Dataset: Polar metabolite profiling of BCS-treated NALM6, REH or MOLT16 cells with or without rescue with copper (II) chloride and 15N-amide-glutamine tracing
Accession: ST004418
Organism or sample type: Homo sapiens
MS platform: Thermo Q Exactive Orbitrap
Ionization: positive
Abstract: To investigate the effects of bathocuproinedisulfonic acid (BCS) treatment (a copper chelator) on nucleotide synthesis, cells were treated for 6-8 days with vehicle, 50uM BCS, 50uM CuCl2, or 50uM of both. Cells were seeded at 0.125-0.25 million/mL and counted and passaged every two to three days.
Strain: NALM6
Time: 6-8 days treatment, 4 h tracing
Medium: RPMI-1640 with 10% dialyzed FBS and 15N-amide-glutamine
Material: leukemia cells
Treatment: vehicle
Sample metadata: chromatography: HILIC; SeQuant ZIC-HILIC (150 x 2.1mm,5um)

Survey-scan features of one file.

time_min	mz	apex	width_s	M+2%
0.07	85.076	7.0e5	6	-
0.07	98.071	4.1e5	6	-
0.28	126.103	2.7e5	9	-
0.28	153.114	1.9e5	6	-
0.28	111.092	1.2e5	11	-
0.28	142.098	8.1e4	71	-
0.77	126.103	2.0e5	17	-
0.77	87.092	1.6e5	8	-
0.77	128.118	1.3e5	12	-
0.77	152.082	1.1e5	33	-
0.77	170.093	7.3e4	26	-
0.79	137.082	2.2e5	51	-
0.79	156.077	9.1e4	23	-
0.79	128.082	9.0e4	25	-
0.79	153.077	7.4e4	16	-
0.82	140.082	3.0e5	33	-
0.82	154.098	1.3e5	51	-
0.82	179.093	1.0e5	33	-
0.92	237.196	3.9e5	88	-
0.92	344.226	6.8e4	11	-
0.97	98.071	6.5e5	6	-
0.97	101.071	3.7e5	53	-
0.97	103.087	1.9e5	8	-
1.16	196.017	7.6e4	87	-
1.23	87.092	1.9e5	9	-
1.23	128.118	1.5e5	26	-
1.26	113.071	9.4e4	36	-
1.47	182.191	3.5e5	52	-
1.49	137.082	2.3e5	18	-
1.49	136.087	1.4e5	39	-
1.52	98.071	3.9e5	11	-
1.54	112.087	2.1e5	11	-
1.54	97.076	1.5e5	36	-
1.54	110.071	1.5e5	12	-
1.57	73.076	1.6e5	17	-
1.65	339.287	5.9e5	13	-
1.65	909.542	2.0e5	7	-
1.65	386.276	1.0e5	9	-
1.67	577.518	5.9e5	12	-
1.67	840.565	5.6e5	15	-
1.67	885.543	2.7e5	10	-
1.67	90.065	2.3e5	4	-
1.67	863.557	2.1e5	13	-
1.67	884.539	1.9e5	10	-
1.67	100.509	1.8e5	10	-
1.67	810.524	1.8e5	10	-
1.67	886.399	1.7e5	7	-
1.67	930.605	1.3e5	6	-
1.67	943.412	1.2e5	7	-
1.70	885.362	6.0e5	10	-
1.70	776.549	4.7e5	38	-
1.70	918.369	4.5e5	10	-
1.70	625.516	3.9e5	10	-
1.70	629.546	3.1e5	16	-
1.70	605.550	2.9e5	13	-
1.70	901.341	2.8e5	12	-
1.70	786.520	2.3e5	23	-
1.70	876.554	2.3e5	16	-
1.70	81.505	2.3e5	17	-
1.70	313.272	2.1e5	15	-
1.70	722.507	1.8e5	44	-
1.70	662.570	1.7e5	16	-
1.70	774.537	1.6e5	6	-
1.70	311.257	1.5e5	13	-
1.70	865.572	1.4e5	15	-
1.70	853.553	1.2e5	7	-
1.72	880.583	6.9e5	16	-
1.72	518.369	4.9e5	15	-
1.72	676.297	4.4e5	10	-
1.72	603.534	3.5e5	13	-
1.72	654.329	3.2e5	12	-
1.72	610.536	3.0e5	15	-
1.72	89.953	2.8e5	7	-
1.72	869.366	2.4e5	10	-
1.72	884.608	2.3e5	9	-
1.72	613.555	1.9e5	16	-
1.72	532.495	1.9e5	7	-
1.72	644.558	1.9e5	10	-
1.72	864.639	1.8e5	13	-
1.72	727.542	1.8e5	34	-
1.72	660.554	1.7e5	15	-
1.72	584.524	1.6e5	10	-
1.72	536.505	1.6e5	6	-
1.72	636.552	1.5e5	10	-
1.72	87.734	1.5e5	6	-
1.72	734.496	8.7e4	7	-
1.74	818.601	6.0e5	26	-
1.74	663.452	5.9e5	13	-
1.74	447.346	5.3e5	12	-
1.74	680.474	5.0e5	19	-
1.74	878.564	3.8e5	13	-
1.74	700.567	3.7e5	17	-
1.74	716.519	3.7e5	32	-
1.74	612.552	2.9e5	25	-
1.74	526.362	2.7e5	15	-
1.74	85.394	2.7e5	44	-
1.74	782.593	2.6e5	25	-
1.74	658.289	2.6e5	13	-
1.74	369.350	2.3e5	23	-
1.74	87.287	2.3e5	7	-
